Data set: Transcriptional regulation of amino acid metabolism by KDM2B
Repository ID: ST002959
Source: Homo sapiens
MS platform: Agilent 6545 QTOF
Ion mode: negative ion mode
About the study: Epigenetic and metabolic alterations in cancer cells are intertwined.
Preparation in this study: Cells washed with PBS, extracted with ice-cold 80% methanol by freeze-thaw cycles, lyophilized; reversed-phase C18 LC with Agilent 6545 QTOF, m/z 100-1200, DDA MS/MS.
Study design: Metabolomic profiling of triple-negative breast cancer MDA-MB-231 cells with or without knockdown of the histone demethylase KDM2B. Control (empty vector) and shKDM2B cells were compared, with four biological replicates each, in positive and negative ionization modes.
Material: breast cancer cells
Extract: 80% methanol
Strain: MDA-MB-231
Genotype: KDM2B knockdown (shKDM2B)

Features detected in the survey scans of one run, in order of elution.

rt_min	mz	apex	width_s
1.54	370.054	5.5e4	5
1.54	340.872	5.5e4	3
1.54	342.868	5.1e4	4
1.54	292.942	4.7e4	4
1.54	356.846	4.5e4	6
1.54	252.017	4.4e4	4
1.54	254.926	4.2e4	8
1.55	243.062	2.0e5	4
1.55	238.931	1.9e5	11
1.55	176.036	1.4e5	9
1.55	306.919	1.3e5	8
1.55	281.054	6.3e4	5
1.55	497.103	5.2e4	6
1.55	344.914	4.9e4	4
1.55	384.935	4.3e4	8
1.55	617.940	4.1e4	11
1.55	313.018	3.6e4	4
1.56	492.077	1.0e5	3
1.56	232.944	9.9e4	10
1.56	299.037	8.8e4	5
1.56	514.059	8.4e4	4
1.56	579.889	7.0e4	3
1.56	610.057	6.8e4	5
1.56	586.060	6.3e4	5
1.56	646.035	5.3e4	4
1.56	501.992	4.7e4	3
1.56	668.016	4.2e4	4
1.57	466.016	2.4e5	4
1.57	472.001	2.3e5	4
1.57	382.032	1.8e5	4
1.57	693.119	1.8e5	4
1.57	519.932	1.3e5	4
1.57	715.101	1.1e5	3
1.57	875.034	6.1e4	4
1.57	88.003	5.2e4	9
1.57	536.042	5.0e4	3
1.57	581.935	4.9e4	3
1.57	853.052	4.4e4	4
1.57	309.040	3.6e4	4
1.58	170.943	2.0e5	9
1.58	394.046	8.9e4	4
1.58	577.890	4.6e4	4
1.60	142.995	3.5e5	8
1.60	180.972	2.9e5	7
1.60	410.028	1.7e5	4
1.60	173.006	1.4e5	4
1.60	245.030	1.3e5	4
1.60	137.034	1.3e5	3
1.60	205.839	1.0e5	9
1.60	604.905	6.0e4	7
1.60	193.815	5.7e4	6
1.60	244.923	5.5e4	4
1.60	247.028	5.2e4	3
1.60	273.827	4.9e4	2
1.60	683.150	4.3e4	3
1.60	358.033	4.0e4	4
1.60	255.060	3.9e4	3
1.60	126.880	3.6e4	8
1.61	248.040	1.6e5	3
1.61	166.050	1.2e5	3
1.61	228.064	9.9e4	19
1.62	679.106	2.6e5	2
1.62	548.096	7.7e4	3
1.62	244.094	6.7e4	3
1.63	733.119	3.6e5	3
1.63	813.071	3.5e5	8
1.63	669.135	3.5e5	3
1.63	206.066	3.4e5	4
1.63	360.048	3.0e5	8
1.63	835.057	1.9e5	3
1.63	749.100	9.7e4	8
1.63	935.140	7.7e4	8
1.63	665.152	7.6e4	3
1.63	913.158	7.0e4	8
1.63	877.648	5.2e4	4
1.64	931.236	3.2e5	3
1.64	667.133	3.0e5	5
1.64	651.116	1.5e5	6
1.64	611.144	1.4e5	3
1.64	1095.768	1.1e5	4
1.64	321.063	1.0e5	6
1.64	1018.220	9.0e4	4
1.64	586.030	6.7e4	4
1.64	205.052	6.1e4	6
1.64	210.087	5.3e4	6
1.65	629.156	3.4e5	4
1.65	920.746	3.0e5	3
1.65	1084.778	2.5e5	3
1.65	305.087	1.8e5	6
1.65	370.056	1.7e5	6
1.65	538.147	1.0e5	4
1.65	661.146	1.0e5	4
1.65	274.105	9.3e4	8
1.65	952.235	8.7e4	3
1.65	974.214	6.6e4	3
1.65	337.082	6.0e4	4
1.65	826.678	5.7e4	4
1.67	1098.258	2.2e5	3
1.67	710.079	1.3e5	8
1.67	111.019	1.2e5	15
1.67	254.078	1.1e5	6
1.67	595.150	8.7e4	6
1.67	276.065	6.6e4	3
1.67	160.006	6.5e4	4
1.67	212.978	5.8e4	6
1.67	102.018	4.7e4	27
1.68	320.055	3.4e5	5
1.68	130.050	3.4e5	6
1.68	662.603	1.9e5	4
1.68	1109.748	1.6e5	3
1.68	555.107	1.4e5	4
1.68	744.128	1.3e5	4
1.68	692.113	1.2e5	6
1.68	677.140	1.2e5	3
1.68	726.118	1.0e5	4
1.68	627.140	1.0e5	3
1.68	866.660	8.9e4	4
1.68	88.039	8.6e4	4
1.68	945.718	8.1e4	3
1.68	97.719	7.0e4	6
1.68	1110.250	6.0e4	4
1.68	485.022	5.3e4	7
1.68	666.072	4.2e4	5
1.68	295.441	3.7e4	5
1.69	204.032	1.9e5	6
1.69	969.687	1.7e5	3
1.69	249.055	1.4e5	6
1.69	752.134	1.3e5	3
1.69	419.445	1.3e5	5
1.69	814.077	1.1e5	8
1.69	432.488	6.1e4	8
1.69	156.029	4.9e4	3
1.70	278.125	3.3e5	8
1.70	418.090	2.0e5	3
1.70	708.109	1.4e5	5
1.70	172.029	1.3e5	6
1.70	126.997	9.1e4	5
1.70	837.149	7.6e4	4
1.70	221.047	6.5e4	4
1.70	586.058	5.2e4	5
1.70	1067.161	5.1e4	3
1.70	87.334	4.1e4	3
1.71	366.032	3.6e5	5
1.71	730.091	3.3e5	5
1.71	760.077	1.7e5	5
1.71	503.107	1.5e5	4
1.71	576.031	1.5e5	4
1.71	440.072	1.5e5	3
1.71	190.039	1.3e5	6
1.71	363.098	1.2e5	3
1.71	584.046	1.2e5	6
1.71	314.101	1.1e5	8
1.71	377.113	9.9e4	5
1.71	286.054	9.1e4	3
1.71	648.931	8.5e4	6
1.71	1013.148	6.3e4	4
1.71	1089.139	4.6e4	3
1.72	720.062	3.1e5	4
1.72	208.983	2.5e5	6
1.72	125.000	2.3e5	6
1.72	189.020	2.2e5	22
1.72	313.051	8.8e4	3
1.72	448.018	8.3e4	3
1.72	410.124	7.2e4	3
1.72	276.102	6.0e4	3
1.72	253.059	4.0e4	3
1.72	857.037	4.0e4	3
1.74	269.025	1.5e5	5
1.74	164.038	1.5e5	8
1.74	224.999	1.1e5	3
1.74	628.057	1.1e5	8
1.74	114.023	1.1e5	3
1.74	178.919	7.8e4	3
1.74	244.051	7.1e4	4
1.74	443.975	6.9e4	3
1.74	445.973	5.4e4	3
1.74	476.095	5.1e4	3
1.74	162.956	4.9e4	3
1.75	424.977	5.5e4	11
1.75	124.006	5.3e4	16
1.76	289.037	3.5e5	4
1.76	129.018	3.5e5	6
1.76	498.104	3.3e5	4
1.76	256.094	2.3e5	4
1.76	542.067	2.1e5	4
1.76	854.129	1.3e5	4
1.76	325.015	8.4e4	4
1.76	876.111	6.8e4	4
1.76	204.988	5.9e4	4
1.76	233.946	5.0e4	3
1.76	564.049	4.6e4	4
1.77	249.091	2.4e5	4
1.77	359.048	1.6e5	4
1.77	287.995	1.6e5	4
1.77	228.064	7.3e4	11
1.77	572.081	5.5e4	4
1.77	308.934	5.4e4	6
1.77	884.067	5.3e4	5
1.77	231.031	3.6e4	3
1.78	173.008	2.5e5	4
1.78	216.019	2.4e5	6
1.78	275.022	1.5e5	5
1.78	368.963	1.4e5	5
1.78	408.011	1.3e5	4
1.78	293.032	1.1e5	5
1.78	448.992	1.1e5	4
1.78	332.961	1.0e5	6
1.78	203.048	9.9e4	4
1.78	306.936	8.9e4	6
1.78	390.944	8.6e4	4
1.78	719.999	8.3e4	4
1.78	381.030	7.6e4	4
1.78	619.037	7.3e4	3
1.78	296.963	6.6e4	5
1.78	279.908	6.2e4	6
1.78	503.006	5.9e4	3
1.78	330.916	5.7e4	5
1.78	524.988	5.6e4	4
1.78	421.003	4.7e4	3
1.78	625.947	4.6e4	12
1.78	463.999	4.4e4	11
1.78	185.056	4.1e4	4
1.78	122.023	3.8e4	23
1.78	292.036	3.6e4	4
1.79	280.988	3.4e5	6
1.79	261.023	1.2e5	6
1.79	291.053	8.7e4	4
1.79	328.919	7.5e4	6
1.79	290.945	6.3e4	5
1.79	286.934	5.2e4	5
1.79	277.037	4.2e4	6
1.81	403.998	9.6e4	10
1.81	289.936	9.2e4	5
1.81	348.976	5.3e4	5
1.81	275.997	4.5e4	6
1.81	507.140	3.9e4	5
1.81	265.086	3.9e4	4
1.81	460.953	3.8e4	6
1.82	142.995	2.6e5	10
1.82	434.134	1.3e5	4
1.82	180.972	8.5e4	8
1.82	503.959	5.8e4	18
1.82	549.953	3.9e4	9
1.83	289.067	2.5e5	4
1.83	132.945	1.9e5	9
1.83	243.062	1.6e5	6
1.83	295.070	5.8e4	6
1.83	585.929	4.8e4	9
1.83	170.943	4.5e4	9
1.84	154.927	3.6e5	11
1.84	204.042	3.0e5	4
1.84	164.956	2.4e5	9
1.84	302.099	2.1e5	6
1.84	150.055	1.6e5	4
1.84	660.156	1.2e5	4
1.84	206.040	1.0e5	4
1.84	682.139	8.8e4	4
1.84	198.917	8.2e4	11
1.84	152.882	5.9e4	8
1.84	150.886	5.8e4	9
1.84	231.098	4.8e4	4
1.84	136.908	4.1e4	8
1.84	267.099	4.0e4	3
1.84	605.912	4.0e4	11
1.84	238.931	3.9e4	6
1.84	368.079	3.6e4	3
1.85	162.838	1.9e5	20
1.85	235.926	9.7e4	9
1.85	215.886	5.9e4	6
1.85	164.835	5.4e4	17
1.85	205.839	5.3e4	5
1.85	225.897	4.5e4	7
1.85	234.894	3.9e4	9
1.87	526.089	3.3e5	5
1.87	500.118	2.9e5	6
1.87	566.108	2.3e5	6
1.87	548.069	1.8e5	4
1.87	558.098	1.2e5	4
1.87	231.931	1.1e5	13
1.87	213.888	9.6e4	6
1.87	554.124	7.9e4	5
1.87	154.061	7.8e4	4
1.87	937.269	7.7e4	6
1.87	588.089	7.6e4	4
1.87	576.910	6.7e4	20
1.87	225.061	6.2e4	51
1.87	207.930	5.5e4	7
1.87	594.878	4.9e4	20
1.87	484.125	4.5e4	5
1.88	160.841	2.1e5	20
1.88	348.046	1.8e5	6
1.88	358.076	1.5e5	5
1.88	504.108	7.6e4	6
1.88	131.034	7.1e4	16
1.88	190.017	5.7e4	13
1.88	513.514	4.9e4	5
1.88	781.207	3.6e4	5
1.89	326.092	1.2e5	8
1.89	288.120	3.9e4	4
1.89	270.005	3.8e4	9
1.90	346.030	9.5e4	5
1.90	240.048	7.8e4	8
1.90	646.074	4.9e4	7
1.91	204.033	2.1e5	5
1.91	200.056	1.6e5	7
1.91	619.154	1.5e5	4
1.91	445.073	1.2e5	9
1.91	388.065	1.0e5	6
1.91	201.967	9.9e4	8
1.91	755.076	9.5e4	8
1.91	342.044	9.0e4	5
1.91	595.095	7.0e4	7
1.91	641.137	6.4e4	4
1.91	312.049	5.0e4	3
1.91	234.060	3.9e4	8
1.91	410.047	3.7e4	6
1.91	680.112	3.6e4	3
1.92	441.113	2.8e5	5
1.92	567.915	1.6e5	21
1.92	147.029	1.2e5	5
1.92	144.034	7.9e4	15
1.92	273.965	7.6e4	7
1.92	211.996	7.6e4	7
1.92	286.881	6.3e4	8
1.92	244.130	5.6e4	5
1.92	381.943	4.5e4	6
1.92	593.042	4.5e4	5
1.92	394.976	4.4e4	6
1.92	427.025	4.4e4	11
1.92	678.995	4.3e4	7
1.92	592.136	4.3e4	3
1.92	565.921	4.0e4	3
1.92	206.047	4.0e4	9
1.92	547.958	4.0e4	6
1.94	327.960	1.3e5	5
1.94	231.030	1.2e5	5
1.94	440.039	8.9e4	4
1.94	419.130	8.9e4	4
1.94	421.103	8.8e4	5
1.94	242.028	7.4e4	7
1.94	357.002	7.0e4	6
1.94	272.958	6.3e4	8
1.94	198.807	5.5e4	8
1.94	255.905	4.8e4	6
1.94	311.101	4.8e4	3
1.94	383.939	3.9e4	6
1.94	218.066	3.7e4	3
1.95	295.034	3.4e5	5
1.95	292.871	3.3e5	8
1.95	126.019	2.2e5	5
1.95	347.047	1.8e5	6
1.95	687.943	1.4e5	5
1.95	207.031	1.1e5	5
1.95	399.019	9.9e4	5
1.95	377.036	8.2e4	5
1.95	115.039	8.2e4	8
1.95	268.963	7.9e4	5
1.95	163.004	6.2e4	19
1.95	82.028	6.2e4	5
1.95	341.030	5.4e4	6
1.95	106.021	5.3e4	18
1.95	219.031	5.1e4	13
1.95	407.123	4.2e4	5
1.95	348.972	3.6e4	4
1.96	337.019	2.7e5	7
1.96	581.109	1.1e5	4
1.96	137.034	1.0e5	4
1.96	98.948	1.0e5	21
1.96	205.051	9.3e4	8
1.96	227.960	7.6e4	7
1.96	657.014	7.5e4	6
1.96	488.043	7.0e4	5
1.96	289.880	6.6e4	7
1.96	291.877	5.9e4	8
1.96	308.099	5.7e4	5
1.96	263.071	4.5e4	5
1.96	352.992	4.2e4	5
1.96	224.017	3.9e4	6
1.96	457.101	3.6e4	7
1.97	193.815	1.3e5	8
1.97	213.012	9.6e4	6
1.97	522.950	8.7e4	5
1.97	227.015	8.1e4	6
1.97	542.046	4.7e4	8
1.98	201.801	2.1e5	8
1.98	133.049	1.5e5	4
1.98	172.041	4.4e4	6
1.98	200.805	3.6e4	4
1.99	264.010	1.2e5	5
1.99	92.005	1.0e5	643
1.99	404.094	7.9e4	4
1.99	289.058	3.8e4	8
2.00	176.036	2.2e5	14
2.00	604.905	8.9e4	11
2.00	466.051	6.9e4	8
2.00	588.075	5.9e4	11
2.01	154.927	1.7e5	4
2.01	243.952	8.8e4	4
2.01	321.076	8.3e4	4
2.01	275.089	7.4e4	3
